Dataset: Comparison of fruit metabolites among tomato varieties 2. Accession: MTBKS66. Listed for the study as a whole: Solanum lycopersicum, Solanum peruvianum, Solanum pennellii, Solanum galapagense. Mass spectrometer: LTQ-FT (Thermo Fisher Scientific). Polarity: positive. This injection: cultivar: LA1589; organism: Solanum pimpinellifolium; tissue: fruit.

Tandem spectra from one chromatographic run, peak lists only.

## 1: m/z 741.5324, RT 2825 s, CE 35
599.551 20
600.417 100

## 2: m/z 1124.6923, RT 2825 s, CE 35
864.659 2
899.518 1
949.564 1
994.776 1
995.642 6
1038.687 4
1062.623 2
1066.512 100
1067.567 3
1096.698 3
1106.073 4
1106.691 22

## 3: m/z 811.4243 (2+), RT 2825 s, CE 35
666.244 10
667.074 4
680.211 39
680.923 12
722.763 6
723.517 3
728.231 7
736.943 100
788.582 18
793.761 11
802.074 5
995.483 3
1065.380 3
1066.591 7
1164.624 9
1165.539 14
1166.510 5
1222.636 9

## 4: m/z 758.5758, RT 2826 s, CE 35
319.276 7
478.386 30
494.840 11
496.195 40
498.457 15
502.148 100
518.728 8
561.389 11
575.691 9
586.211 12
587.548 11
615.571 10
617.663 35
659.712 12
695.735 17
717.443 16
734.983 7
740.394 23

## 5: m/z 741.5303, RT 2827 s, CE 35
599.660 24
600.482 100

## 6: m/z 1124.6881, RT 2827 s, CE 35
863.526 1
864.551 2
899.537 2
994.842 2
995.634 8
1038.646 4
1062.606 2
1066.005 41
1066.650 100
1067.629 5
1096.565 5
1105.816 4
1106.646 31
1107.776 1

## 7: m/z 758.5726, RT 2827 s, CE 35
283.239 33
456.388 22
469.886 40
478.480 43
479.526 24
490.402 17
496.332 100
502.291 78
576.106 22
617.483 34
618.147 39
639.654 29
660.781 37
691.357 16
711.447 19
728.142 38
740.244 31
741.302 32

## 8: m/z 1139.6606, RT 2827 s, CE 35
914.604 1
1010.574 3
1053.603 3
1081.515 100
1082.677 3
1111.719 3
1121.574 41
1122.634 1

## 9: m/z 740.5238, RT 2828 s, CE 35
599.379 100

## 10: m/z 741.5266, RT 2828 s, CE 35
599.572 18
600.435 100

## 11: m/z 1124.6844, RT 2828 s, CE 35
863.465 1
864.524 2
899.495 1
949.551 1
994.524 3
995.639 8
1038.687 3
1062.798 2
1065.747 34
1066.645 100
1067.616 3
1096.552 4
1105.806 7
1106.640 25

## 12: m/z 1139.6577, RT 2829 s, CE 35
914.407 1
1010.601 4
1053.666 3
1081.524 100
1082.536 3
1111.589 3
1121.591 37
1122.588 2

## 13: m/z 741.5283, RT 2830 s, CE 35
599.809 42
600.560 100

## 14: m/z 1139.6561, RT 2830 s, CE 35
914.510 2
1010.559 4
1053.607 3
1081.534 100
1082.566 4
1111.633 3
1121.593 41
1122.525 2

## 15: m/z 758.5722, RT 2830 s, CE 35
319.163 20
380.104 16
443.087 12
474.299 12
478.488 28
496.177 10
502.485 100
503.503 11
520.299 13
541.142 10
575.693 44
594.322 10
596.155 14
617.302 36
642.989 18
714.717 13
725.536 9
740.367 22

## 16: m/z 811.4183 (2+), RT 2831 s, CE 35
308.291 3
666.351 8
680.210 42
680.987 13
722.779 10
723.492 5
736.932 100
737.893 5
788.553 21
793.608 10
802.076 5
995.469 4
1065.408 5
1066.534 7
1164.501 6
1165.514 17
1166.614 6
1222.441 6

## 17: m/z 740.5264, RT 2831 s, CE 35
599.391 100

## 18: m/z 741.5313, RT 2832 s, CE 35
599.519 19
600.430 100

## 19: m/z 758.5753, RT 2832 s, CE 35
227.215 19
281.299 28
359.166 30
423.425 29
478.324 29
496.309 100
501.259 18
502.523 98
509.476 18
517.765 26
544.182 47
597.628 23
617.280 38
660.773 19
699.553 38
714.111 17
730.523 23
740.805 22

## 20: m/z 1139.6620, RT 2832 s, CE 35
879.459 1
914.580 1
1010.574 4
1053.571 4
1081.528 100
1082.537 3
1111.622 3
1121.604 39
1122.434 1

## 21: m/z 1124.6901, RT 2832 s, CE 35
863.382 1
864.406 2
898.854 1
899.614 2
994.659 3
995.562 7
1037.616 1
1038.660 3
1062.781 2
1065.783 29
1066.629 100
1067.645 4
1095.833 1
1096.673 4
1105.754 5
1106.614 23

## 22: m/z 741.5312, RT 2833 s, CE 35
599.866 30
600.503 100

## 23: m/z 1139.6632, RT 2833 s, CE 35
914.490 1
1010.469 5
1053.600 3
1081.520 100
1082.557 3
1111.539 3
1121.596 38
1122.625 1

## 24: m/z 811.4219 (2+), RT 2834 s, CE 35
666.416 14
680.239 44
680.974 14
723.034 16
728.206 7
736.837 100
737.521 26
788.301 16
789.016 10
793.642 9
802.195 6
995.442 4
1065.432 4
1066.439 8
1164.556 8
1165.532 19
1166.565 5
1222.588 9

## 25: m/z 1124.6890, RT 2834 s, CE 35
864.526 2
899.639 1
949.644 1
994.797 2
995.584 7
1038.689 4
1062.737 1
1065.724 13
1066.623 100
1067.643 3
1096.573 3
1106.121 7
1106.733 21

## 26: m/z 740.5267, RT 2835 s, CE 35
599.382 100

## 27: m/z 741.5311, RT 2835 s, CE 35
599.497 10
600.432 100

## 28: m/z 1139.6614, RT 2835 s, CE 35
1010.616 5
1053.572 2
1081.573 100
1082.556 4
1111.521 4
1121.554 41
1122.618 1

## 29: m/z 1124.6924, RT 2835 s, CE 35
863.396 1
864.559 2
898.654 1
899.534 1
949.675 1
994.566 4
995.659 7
1037.706 2
1038.727 4
1065.579 52
1066.626 100
1067.659 2
1095.710 2
1096.665 4
1105.662 12
1106.621 23

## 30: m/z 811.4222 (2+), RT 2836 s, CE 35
666.256 14
666.979 4
680.184 55
680.946 19
722.801 14
728.033 5
736.743 100
737.444 44
788.532 23
793.604 11
802.098 4
1065.316 5
1066.459 9
1164.633 10
1165.504 20
1166.606 11
1221.423 4
1222.451 9

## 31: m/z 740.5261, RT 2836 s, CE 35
599.412 100

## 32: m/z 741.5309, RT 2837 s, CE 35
600.338 100

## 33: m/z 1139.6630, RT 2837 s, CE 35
879.544 1
914.591 1
1010.486 6
1053.668 2
1081.541 100
1082.576 4
1111.538 2
1121.550 40
1122.636 1

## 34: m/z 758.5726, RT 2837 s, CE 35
453.536 9
478.569 67
479.553 18
496.283 50
502.407 100
505.398 11
517.438 10
536.479 16
573.544 9
578.493 13
600.176 24
616.897 19
617.684 25
641.500 13
660.518 12
679.944 17
699.439 20
723.800 14

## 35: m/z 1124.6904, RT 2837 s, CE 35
864.532 2
882.412 1
899.523 1
949.675 2
994.725 2
995.624 8
1038.502 4
1062.763 1
1065.822 17
1066.603 100
1067.725 4
1096.644 4
1105.935 3
1106.645 26

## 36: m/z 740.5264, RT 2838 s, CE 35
599.370 100

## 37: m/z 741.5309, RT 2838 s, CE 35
599.516 25
600.431 100

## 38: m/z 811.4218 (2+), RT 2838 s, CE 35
666.236 12
666.995 5
680.335 63
722.813 11
727.990 5
736.860 100
737.523 28
788.529 24
793.675 13
995.456 5
1065.590 4
1066.514 8
1164.532 8
1165.540 19
1166.502 6
1221.488 4
1222.533 10
1223.545 4

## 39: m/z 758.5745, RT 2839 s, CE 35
337.042 9
375.823 18
459.404 7
478.401 38
496.353 100
502.958 61
547.569 12
554.228 18
558.785 77
573.254 15
599.633 28
617.788 19
623.458 29
661.111 36
682.526 25
717.440 27
736.383 24
740.255 88

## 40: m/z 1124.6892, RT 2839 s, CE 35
863.446 1
864.562 2
899.576 1
994.582 2
995.576 7
1037.657 1
1038.611 4
1062.578 1
1065.585 29
1066.585 100
1067.633 2
1095.670 1
1096.613 4
1105.654 6
1106.616 22

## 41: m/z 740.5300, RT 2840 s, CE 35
599.491 100

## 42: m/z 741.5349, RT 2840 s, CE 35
599.706 20
600.476 100

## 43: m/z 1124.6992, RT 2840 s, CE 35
864.545 1
899.588 1
949.659 1
994.727 1
995.624 6
1038.109 1
1038.736 2
1062.704 1
1066.522 100
1067.579 3
1096.525 4
1106.561 23

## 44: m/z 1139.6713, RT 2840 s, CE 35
879.491 1
914.588 1
1010.623 4
1053.566 4
1081.564 100
1082.610 4
1111.591 3
1121.570 41

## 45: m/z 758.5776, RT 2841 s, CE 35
316.286 16
439.363 14
478.418 39
496.345 100
501.418 24
502.319 75
553.342 40
559.948 17
599.671 30
611.195 26
617.896 27
654.285 15
715.186 15
716.395 15
720.650 20
738.225 17
739.884 19
742.868 15

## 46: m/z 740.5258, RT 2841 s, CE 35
599.446 100

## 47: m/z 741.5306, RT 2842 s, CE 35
599.739 15
600.489 100

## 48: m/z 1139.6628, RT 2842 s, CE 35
914.536 1
1010.527 4
1053.605 4
1081.558 100
1082.517 2
1111.573 3
1121.546 37
1122.717 1

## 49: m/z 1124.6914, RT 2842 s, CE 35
864.495 2
899.480 2
994.714 2
995.544 6
1038.632 4
1062.736 1
1066.519 100
1067.661 2
1096.687 4
1106.527 26

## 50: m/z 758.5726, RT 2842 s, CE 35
281.171 29
408.753 24
421.210 17
454.251 17
478.375 35
479.443 14
493.983 18
496.372 16
502.304 100
520.400 18
553.933 64
574.660 10
595.782 29
607.662 17
616.999 21
617.674 36
680.626 33
735.838 28

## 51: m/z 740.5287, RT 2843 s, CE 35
599.404 100

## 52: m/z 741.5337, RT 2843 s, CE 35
599.600 18
600.420 100

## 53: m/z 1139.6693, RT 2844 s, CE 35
914.580 2
1010.532 5
1053.636 3
1081.532 100
1082.596 4
1111.625 2
1121.559 39
1122.693 1

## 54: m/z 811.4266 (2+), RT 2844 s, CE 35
666.535 15
680.281 46
680.999 15
722.901 18
728.082 6
736.824 100
737.576 28
788.495 23
793.351 5
794.163 7
1065.385 6
1066.502 8
1067.541 4
1164.583 8
1165.521 15
1166.574 7
1221.694 4
1222.594 6

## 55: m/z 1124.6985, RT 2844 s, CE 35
863.544 1
864.540 2
899.534 1
949.609 1
994.597 2
995.687 6
1037.675 1
1038.625 4
1062.656 2
1065.579 26
1066.593 100
1067.617 3
1096.688 4
1105.828 7
1106.646 25

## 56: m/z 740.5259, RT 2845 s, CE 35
599.432 100

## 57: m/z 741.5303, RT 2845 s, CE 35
599.632 32
600.471 100

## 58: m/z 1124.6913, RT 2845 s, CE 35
864.569 1
899.543 1
949.648 2
995.666 5
1038.668 3
1062.493 1
1066.479 100
1067.673 4
1096.635 4
1106.592 25
1107.743 1

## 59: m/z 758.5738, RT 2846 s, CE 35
436.867 15
478.546 69
479.481 12
485.681 18
494.414 14
496.280 70
502.259 100
528.549 12
547.387 18
553.473 22
596.451 18
617.426 22
641.966 13
659.054 12
711.662 12
713.970 15
722.613 17
736.432 23

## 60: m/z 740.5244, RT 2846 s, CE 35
599.378 100

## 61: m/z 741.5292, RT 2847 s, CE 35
600.358 100

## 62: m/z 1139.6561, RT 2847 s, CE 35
914.490 1
1010.528 5
1053.490 3
1081.562 100
1082.599 3
1111.643 2
1121.586 40
1122.709 1

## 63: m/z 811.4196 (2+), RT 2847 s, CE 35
665.790 3
666.593 14
680.278 51
680.974 17
722.910 16
736.813 100
737.437 39
788.510 22
793.763 12
802.062 5
995.407 3
1065.512 4
1066.526 6
1164.577 6
1165.541 18
1166.516 4
1221.552 5
1222.615 11

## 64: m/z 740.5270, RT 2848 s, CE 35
599.421 100

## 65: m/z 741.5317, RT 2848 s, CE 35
600.349 100

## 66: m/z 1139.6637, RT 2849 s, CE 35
914.442 1
1010.659 4
1053.592 3
1081.575 100
1082.628 3
1111.545 2
1121.596 36
1122.561 1

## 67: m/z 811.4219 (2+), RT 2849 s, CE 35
666.239 9
680.260 31
681.094 12
722.944 15
728.144 6
736.333 9
737.007 100
738.014 6
788.401 14
789.112 4
793.556 10
1065.385 4
1066.412 6
1164.441 7
1165.509 16
1166.399 6
1221.549 4
1222.452 6

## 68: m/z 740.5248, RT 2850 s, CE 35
599.415 100

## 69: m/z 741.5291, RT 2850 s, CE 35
599.511 32
600.510 100

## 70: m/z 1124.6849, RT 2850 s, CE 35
863.509 1
864.567 2
994.486 4
995.524 8
1037.833 2
1038.697 4
1062.801 2
1065.632 41
1066.604 100
1067.618 3
1095.659 2
1096.604 3
1105.592 8
1106.624 25

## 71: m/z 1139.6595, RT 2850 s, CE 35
879.338 1
914.553 1
1010.448 4
1053.571 2
1081.585 100
1082.556 3
1111.662 3
1121.559 35
1122.597 2

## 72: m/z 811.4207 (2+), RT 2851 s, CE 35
666.327 10
680.364 55
681.348 4
722.972 13
727.892 4
736.840 100
737.518 27
788.498 20
793.830 11
802.167 4
995.460 3
1065.388 4
1066.490 8
1164.548 7
1165.557 16
1166.497 5
1221.793 6
1222.573 7

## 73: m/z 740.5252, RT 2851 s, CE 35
599.388 100

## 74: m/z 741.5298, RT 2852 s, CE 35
599.570 15
600.513 100
